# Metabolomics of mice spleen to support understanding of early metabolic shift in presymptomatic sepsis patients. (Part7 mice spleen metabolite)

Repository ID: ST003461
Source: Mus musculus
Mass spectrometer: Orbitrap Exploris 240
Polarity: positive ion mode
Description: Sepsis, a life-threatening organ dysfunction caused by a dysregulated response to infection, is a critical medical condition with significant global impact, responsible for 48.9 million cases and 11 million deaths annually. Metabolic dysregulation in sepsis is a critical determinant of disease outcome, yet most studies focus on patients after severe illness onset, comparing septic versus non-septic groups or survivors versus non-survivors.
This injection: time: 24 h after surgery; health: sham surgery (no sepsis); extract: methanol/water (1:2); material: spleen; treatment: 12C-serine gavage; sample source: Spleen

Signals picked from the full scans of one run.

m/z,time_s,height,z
283.175,345,1.7e5,-
455.998,345,1.6e5,-
666.385,345,1.5e5,-
802.462,345,1.5e5,-
804.656,345,1.3e5,-
494.265,345,1.1e5,-
281.149,346,5.7e5,-
788.450,346,2.6e5,-
162.076,346,2.5e5,-
788.248,346,2.4e5,-
810.442,346,2.2e5,-
811.044,346,1.5e5,-
667.052,346,1.4e5,-
466.751,346,1.1e5,-
595.325,347,7.6e5,2
567.293,347,2.1e5,-
412.219,347,1.7e5,-
360.213,347,1.2e5,-
401.287,347,1.1e5,-
243.134,347,1.1e6,1
242.150,347,8.4e5,-
242.100,347,3.0e5,-
282.142,347,2.8e5,-
373.209,347,1.2e5,-
120.081,348,1.0e6,1
269.160,348,5.1e5,1
259.105,348,4.1e5,-
404.229,348,3.8e5,1
333.156,348,2.4e5,-
379.197,348,2.0e5,-
643.342,348,1.2e5,-
249.127,349,9.0e5,-
136.076,349,6.9e5,-
218.079,349,6.0e5,-
137.060,349,3.4e5,-
460.751,349,3.2e5,2
464.276,349,2.3e5,-
636.672,349,1.7e5,-
810.788,349,1.1e5,-
265.122,349,7.7e5,-
400.198,349,2.2e5,1
464.526,349,1.5e5,-
697.049,349,1.3e5,-
288.192,349,1.2e5,-
652.855,349,1.1e5,-
683.396,349,1.0e5,-
782.453,350,8.8e5,-
782.252,350,7.9e5,-
782.653,350,5.9e5,-
782.854,350,4.2e5,-
143.118,350,3.9e5,-
404.193,350,3.9e5,-
297.145,350,3.5e5,-
782.052,350,3.0e5,1
460.027,350,2.6e5,-
468.275,350,2.6e5,2
460.277,350,2.3e5,-
705.392,350,1.5e5,3
171.113,350,1.1e5,-
431.219,351,1.0e6,2
247.129,351,4.6e5,-
206.139,351,2.5e5,-
185.128,351,7.2e5,-
303.064,351,3.7e5,-
802.461,351,3.0e5,-
104.071,351,2.8e5,-
802.863,351,2.6e5,-
204.136,351,2.1e5,-
802.662,351,2.0e5,-
241.095,351,2.0e5,-
595.344,351,2.0e5,-
853.162,351,1.9e5,3
886.845,351,1.7e5,3
802.262,351,1.3e5,-
428.253,351,1.3e5,-
308.158,351,1.3e5,-
642.043,352,6.1e5,3
274.176,352,2.6e5,-
655.575,352,1.6e5,-
401.287,352,1.2e5,-
255.131,353,3.9e5,-
502.257,353,2.4e5,-
215.139,353,1.7e5,-
252.109,353,1.3e5,-
235.111,353,1.1e5,-
359.229,353,1.2e6,-
384.772,353,4.6e5,-
306.145,353,3.3e5,-
381.211,353,2.8e5,-
256.850,353,1.9e5,-
424.699,354,9.8e5,2
547.809,354,2.6e5,2
333.192,354,2.1e5,1
550.117,354,1.3e5,-
792.048,355,1.3e6,1
792.249,355,1.2e6,-
660.376,355,1.2e6,-
792.450,355,1.1e6,-
660.208,355,1.0e6,3
792.650,355,6.8e5,-
253.128,355,6.2e5,-
660.710,355,5.6e5,-
791.848,355,5.5e5,1
660.042,355,5.3e5,1
269.159,355,3.7e5,-
281.099,355,3.4e5,-
594.026,355,3.1e5,3
734.743,355,3.1e5,3
320.124,355,2.2e5,-
730.386,355,2.1e5,3
270.155,355,1.7e5,-
663.872,355,1.3e5,-
802.830,355,1.2e5,-
669.194,355,1.1e5,3
803.031,355,1.0e5,-
373.281,355,6.0e5,-
662.545,355,3.2e5,3
662.712,355,2.8e5,-
795.052,355,2.7e5,-
794.852,355,2.5e5,-
795.253,355,2.1e5,-
258.170,355,1.8e5,-
481.744,355,1.6e5,-
474.267,355,1.6e5,-
436.237,355,1.6e5,2
330.179,355,1.4e5,-
794.651,355,1.3e5,1
500.607,355,1.2e5,3
304.187,355,1.2e5,-
795.453,355,1.1e5,-
393.266,355,1.1e5,2
304.150,356,3.3e5,-
159.102,356,3.0e5,-
439.224,356,2.9e5,-
276.181,356,2.0e5,-
345.145,356,1.9e5,-
293.191,356,1.1e5,-
662.377,356,1.1e5,-
261.090,357,3.5e5,-
313.122,357,2.8e5,-
476.248,357,2.2e5,-
253.152,357,1.9e5,-
316.073,357,1.6e5,-
288.192,357,1.1e6,1
310.174,357,4.0e5,-
442.748,357,3.6e5,2
344.228,357,3.6e5,-
199.144,357,3.0e5,-
365.182,357,2.4e5,2
361.198,358,3.8e5,-
334.161,358,2.7e5,-
462.289,358,1.8e5,2
580.691,358,1.4e5,3
692.705,358,1.4e5,3
401.287,359,1.2e6,-
503.793,359,9.6e5,-
503.543,359,9.5e5,2
617.705,359,8.0e5,3
689.027,359,4.2e5,3
463.531,359,2.7e5,2
504.294,359,2.5e5,-
463.781,359,2.5e5,2
678.381,359,2.4e5,3
283.126,359,2.1e5,-
556.309,359,1.9e5,3
183.149,359,1.5e5,-
441.199,359,1.5e5,-
165.112,359,1.5e5,-
225.121,359,1.3e6,-
255.132,359,4.4e5,-
670.319,359,3.9e5,2
436.570,359,2.7e5,3
355.905,359,2.5e5,-
658.341,359,2.4e5,-
71.485,359,1.9e5,-
215.139,359,1.9e5,-
446.880,359,1.8e5,3
483.256,359,1.6e5,-
654.853,359,1.5e5,-
332.218,359,1.5e5,-
120.066,359,1.4e5,-
696.354,359,1.3e5,-
405.680,359,1.3e5,-
626.307,359,1.2e5,-
362.164,360,8.5e5,2
256.176,360,5.8e5,-
507.269,360,4.5e5,2
133.086,360,4.1e5,-
613.702,360,2.5e5,-
458.746,360,1.9e5,-
177.112,360,1.5e5,-
415.219,360,1.2e5,-
613.535,360,1.1e5,3
267.134,361,1.2e6,-
219.134,361,6.3e5,-
229.118,361,3.6e5,-
269.111,361,2.9e5,-
595.016,361,2.8e5,3
201.123,361,2.6e5,-
646.715,361,2.3e5,3
